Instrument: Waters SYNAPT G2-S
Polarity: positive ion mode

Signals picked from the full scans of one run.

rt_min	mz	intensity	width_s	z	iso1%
16.87	297.0207	5.8e2	82	-	-
16.87	817.6445	5.4e2	37	-	-
16.87	261.1951	5.3e2	85	-	-
16.87	222.0867	5.0e2	72	-	-
16.87	149.0965	4.7e2	28	-	-
16.87	401.9841	4.3e2	60	-	-
16.87	331.2080	4.1e2	44	-	-
16.87	239.1773	3.7e2	45	-	-
16.87	282.2080	3.3e2	25	-	-
16.92	664.4534	1.4e3	207	1	29
16.92	824.7708	1.3e3	37	-	-
16.92	810.7571	6.7e2	60	-	-
16.92	292.1909	5.9e2	182	-	-
16.92	227.2014	4.8e2	60	-	-
16.92	688.5155	3.6e2	40	-	-
16.92	253.1922	3.1e2	37	-	-
17.00	138.0917	8.6e2	122	-	-
17.00	505.1050	6.6e2	162	-	-
17.00	552.6352	6.5e2	49	-	-
17.00	230.1405	4.2e2	45	-	-
17.00	237.1573	3.5e2	25	-	-
17.00	223.1792	3.3e2	40	-	-
17.00	496.4193	3.1e2	77	-	-
17.00	694.1813	3.0e2	40	-	-
17.00	758.5664	2.4e2	49	-	-
17.06	750.5121	9.9e2	28	-	-
17.06	294.2054	8.0e2	130	-	-
17.06	764.5279	6.5e2	37	1	52
17.06	710.2108	6.3e2	49	-	-
17.06	468.3889	6.2e2	45	-	-
17.06	280.0963	6.0e2	264	-	-
17.06	212.1646	5.8e2	255	-	-
17.06	651.1421	3.5e2	49	-	-
17.06	233.1640	3.4e2	28	-	-
17.06	215.1259	3.2e2	57	-	-
17.06	807.7181	3.2e2	33	-	-
17.06	838.7378	2.9e2	37	-	-
17.06	180.1020	2.7e2	45	-	-
17.14	283.1747	9.5e2	187	-	-
17.14	225.1959	6.9e2	105	-	-
17.14	290.1748	6.2e2	114	-	-
17.14	768.7073	5.8e2	62	-	-
17.14	182.1731	5.4e2	162	-	-
17.14	600.4657	5.4e2	109	-	-
17.14	170.1176	5.4e2	187	-	-
17.14	202.1817	4.3e2	45	-	-
17.14	427.3892	4.0e2	40	-	-
17.14	119.0862	3.7e2	20	-	-
17.14	684.5572	3.3e2	24	-	-
17.14	133.0135	2.9e2	70	-	-
17.14	241.2361	2.6e2	28	-	-
17.20	267.9957	7.8e2	40	-	-
17.20	311.2037	6.2e2	89	-	-
17.20	811.7506	6.0e2	150	-	-
17.20	520.1395	5.7e2	105	-	-
17.20	224.0593	5.6e2	207	-	-
17.20	706.1277	5.4e2	35	-	-
17.20	179.1179	4.7e2	114	-	-
17.20	607.3905	4.0e2	45	-	-
17.20	833.7341	3.8e2	49	-	-
17.20	198.1854	3.7e2	85	-	-
17.20	153.0909	3.3e2	49	-	-
17.26	166.1591	8.7e2	142	-	-
17.26	780.7045	4.6e2	40	-	-
17.26	167.1175	4.4e2	53	-	-
17.26	264.1952	3.7e2	62	-	-
17.26	793.7001	3.7e2	24	-	-
17.26	691.1925	2.3e2	20	-	-
17.34	346.3125	9.9e2	32	-	-
17.34	251.0466	8.9e2	244	-	-
17.34	208.0322	7.0e2	145	-	-
17.34	220.1693	6.1e2	162	-	-
17.34	328.2085	5.8e2	89	-	-
17.34	652.4115	5.0e2	105	-	-
17.34	490.0550	3.9e2	52	-	-
17.34	727.2322	3.2e2	20	-	-
17.34	176.8748	2.4e2	45	-	-
17.40	125.1078	9.2e2	239	-	-
17.40	195.1537	9.0e2	45	-	-
17.40	615.1790	7.8e2	130	-	-
17.40	808.7386	7.4e2	114	-	-
17.40	224.1648	6.8e2	142	-	-
17.40	556.4386	6.7e2	147	-	-
17.40	305.1858	4.5e2	94	-	-
17.40	236.1648	4.5e2	80	-	-
17.40	292.1889	4.0e2	35	-	-
17.40	584.4718	4.0e2	255	-	-
17.40	668.6088	3.8e2	52	-	-
17.40	753.2366	3.8e2	44	-	-
17.40	135.0801	3.7e2	32	-	-
17.40	253.1431	3.1e2	24	-	-
17.48	503.1055	1.6e3	224	-	-
17.48	327.2003	1.5e3	195	-	-
17.48	750.5209	1.1e3	89	-	-
17.48	539.1622	8.0e2	69	-	-
17.48	358.0680	7.7e2	167	-	-
17.48	690.1955	7.1e2	170	-	-
17.48	837.7695	7.0e2	28	-	-
17.48	307.2006	6.6e2	175	-	-
17.48	825.7647	6.0e2	110	-	-
